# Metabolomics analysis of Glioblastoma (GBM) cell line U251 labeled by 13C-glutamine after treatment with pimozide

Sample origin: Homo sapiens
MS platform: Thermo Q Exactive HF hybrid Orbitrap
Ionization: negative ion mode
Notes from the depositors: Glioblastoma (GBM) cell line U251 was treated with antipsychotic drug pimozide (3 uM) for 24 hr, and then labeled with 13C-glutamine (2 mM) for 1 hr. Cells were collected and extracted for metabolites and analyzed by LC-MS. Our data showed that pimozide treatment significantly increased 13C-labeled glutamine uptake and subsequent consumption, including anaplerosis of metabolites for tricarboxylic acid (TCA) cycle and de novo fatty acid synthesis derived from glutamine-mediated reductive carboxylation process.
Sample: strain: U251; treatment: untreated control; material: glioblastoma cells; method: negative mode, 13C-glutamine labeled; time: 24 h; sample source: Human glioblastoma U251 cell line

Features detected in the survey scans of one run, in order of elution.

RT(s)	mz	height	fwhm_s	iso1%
255	205.035	1.9e5	7	-
256	158.082	2.8e5	2	-
256	178.880	1.6e5	2	-
257	201.113	3.1e5	3	10
257	228.994	8.8e5	3	4
257	174.023	6.1e5	4	-
257	247.001	2.1e5	6	-
259	422.087	1.5e5	32	19
260	144.992	7.0e5	7	-
260	137.024	3.7e5	5	9
260	68.996	8.2e5	8	-
261	264.991	2.6e5	3	-
262	237.077	2.3e5	4	-
263	633.126	1.8e5	25	28
263	613.144	3.5e5	23	-
265	187.098	1.1e6	2	10
265	194.906	1.6e5	15	-
265	115.004	3.8e5	7	4
265	419.987	4.4e5	12	23
265	240.051	3.2e5	15	-
266	616.162	1.4e6	23	21
266	418.979	2.0e5	8	-
267	114.934	1.9e5	31	-
268	342.044	5.6e5	20	13
268	132.900	2.1e5	22	-
268	264.991	4.1e5	3	-
268	247.001	2.2e5	4	-
268	289.979	2.2e5	3	-
268	621.178	2.1e5	22	-
268	402.983	1.6e5	13	-
268	142.051	1.6e5	25	-
268	228.994	1.2e6	5	5
269	73.970	3.6e5	10	-
270	194.103	5.7e5	8	9
270	136.892	1.3e6	23	-
270	243.937	1.7e5	5	-
270	135.895	4.2e5	23	-
270	206.973	1.8e5	17	-
271	189.921	2.0e5	12	-
271	102.932	1.9e5	13	-
271	296.997	1.6e5	3	-
272	153.869	1.0e6	8	-
272	173.082	5.7e5	2	10
272	155.866	6.7e5	8	-
272	101.934	7.7e5	13	-
272	98.939	3.4e5	13	-
272	118.924	9.0e5	13	-
272	145.924	4.6e5	13	-
272	142.929	2.1e5	12	-
272	101.941	2.1e5	12	-
273	161.045	1.0e6	7	7
273	129.019	3.6e5	6	4
273	243.062	1.8e5	19	-
275	144.960	2.2e5	4	-
276	155.952	1.1e6	4	-
276	187.042	9.4e5	3	7
276	241.973	9.0e5	4	7
276	221.028	2.1e5	5	-
276	201.038	8.6e5	3	7
276	199.978	1.5e5	4	-
276	157.012	1.4e6	5	6
276	186.045	2.3e5	3	-
276	173.963	4.4e5	4	8
276	146.983	2.1e5	4	-
276	188.950	1.0e6	5	-
276	201.802	4.1e5	9	-
276	219.033	2.6e5	4	-
276	162.839	2.2e5	13	-
276	86.008	1.5e5	13	-
277	100.926	1.1e6	9	-
277	213.889	4.9e5	7	-
277	160.842	2.4e5	12	-
277	92.034	2.1e5	7	-
277	145.931	2.2e5	11	-
277	125.873	3.5e5	8	-
277	215.886	3.2e5	7	-
277	193.815	2.2e5	9	-
277	127.870	2.2e5	8	-
277	131.916	1.7e5	7	-
277	116.035	1.8e5	27	-
277	97.931	4.6e5	8	-
278	201.957	4.3e5	9	-
278	101.924	2.6e5	9	-
278	100.961	7.4e5	7	-
279	190.054	1.5e5	3	-
279	91.004	8.7e5	315	-
279	144.067	2.1e5	7	-
280	172.947	2.1e5	6	-
280	158.939	1.6e5	22	-
280	218.067	8.9e5	6	-
280	235.926	5.0e5	21	-
280	176.039	5.0e5	3	8
281	257.819	1.2e6	8	-
281	255.822	1.2e6	8	-
281	259.816	4.1e5	7	-
281	102.932	1.5e5	6	-
281	145.924	3.8e5	5	-
281	101.941	2.0e5	5	-
281	118.924	8.1e5	4	12
281	249.941	2.3e5	21	-
281	142.929	1.8e5	5	-
281	189.921	1.7e5	4	-
281	324.861	1.5e5	7	-
282	322.864	1.6e5	7	-
282	286.887	2.0e5	6	-
282	241.144	6.2e5	2	14
283	357.061	3.1e5	1	21
283	278.973	2.0e5	1	-
283	356.999	7.7e5	2	9
283	339.008	4.7e5	2	-
283	154.015	4.0e5	1	-
283	268.985	3.3e5	1	-
283	236.979	1.9e5	1	-
283	234.984	1.6e5	2	-
283	473.003	1.5e5	1	-
283	173.082	6.3e5	2	-
283	374.988	4.2e5	2	-
283	391.002	3.5e5	1	-
283	300.992	2.5e5	2	-
283	88.040	2.4e5	2	-
283	355.022	2.3e5	1	-
283	342.982	2.0e5	1	-
283	260.982	1.9e5	1	-
283	231.087	1.8e5	2	-
283	455.015	1.8e5	1	-
283	341.005	5.1e5	1	-
283	324.992	4.4e5	2	-
283	307.001	4.4e5	2	-
283	201.077	4.3e5	2	-
283	250.995	4.1e5	1	-
283	373.013	3.6e5	1	-
283	336.992	3.3e5	2	-
283	368.999	3.3e5	2	-
283	423.009	3.0e5	1	-
283	224.997	2.6e5	2	-
283	242.989	2.5e5	1	-
283	405.019	2.3e5	1	-
283	389.007	2.2e5	2	-
283	262.993	2.2e5	1	-
283	238.981	2.1e5	1	-
283	283.001	2.1e5	1	-
283	401.007	2.0e5	2	-
283	207.066	2.0e5	2	-
283	316.986	1.9e5	2	-
283	292.986	1.9e5	1	-
283	408.990	1.8e5	1	-
283	440.996	1.8e5	1	-
283	320.998	1.7e5	1	-
283	376.983	1.7e5	1	-
283	383.019	1.7e5	2	-
283	439.003	1.6e5	2	-
283	288.992	1.6e5	2	-
283	332.998	1.6e5	3	-
283	266.989	1.6e5	2	-
283	433.014	1.6e5	1	-
283	451.000	1.6e5	2	-
283	418.993	1.5e5	2	-
283	386.987	1.5e5	2	-
284	105.960	1.1e6	1	-
284	276.992	8.2e5	1	7
284	308.998	8.2e5	1	-
284	291.007	7.2e5	1	9
284	112.006	7.0e5	1	-
284	218.988	6.0e5	1	-
284	326.989	4.4e5	1	-
284	323.014	3.7e5	1	-
284	274.995	3.5e5	1	-
284	319.002	3.4e5	2	-
284	192.989	3.4e5	1	-
284	351.010	3.3e5	2	-
284	294.983	3.3e5	1	-
284	273.016	3.1e5	1	-
284	286.995	2.6e5	1	-
284	245.002	2.4e5	1	-
284	139.002	2.2e5	1	-
284	212.996	2.1e5	1	-
284	298.995	2.1e5	2	-
284	230.987	2.0e5	1	-
284	354.981	1.9e5	2	-
284	186.998	1.9e5	1	-
284	185.082	1.9e5	2	-
284	333.019	1.9e5	2	-
284	371.018	1.8e5	1	-
284	186.983	1.7e5	1	-
284	348.992	1.6e5	2	-
284	406.995	1.6e5	2	-
284	305.023	1.6e5	1	-
284	223.000	1.5e5	2	-
284	265.147	1.3e6	1	13
284	259.001	1.1e6	1	7
284	244.985	6.8e5	1	-
284	241.010	5.9e5	1	-
284	180.989	5.9e5	1	-
284	115.076	5.0e5	1	-
284	168.990	4.9e5	1	-
284	162.999	4.7e5	1	-
284	257.139	4.1e5	1	-
284	200.998	3.2e5	1	-
284	293.179	2.9e5	1	-
284	257.005	2.6e5	2	-
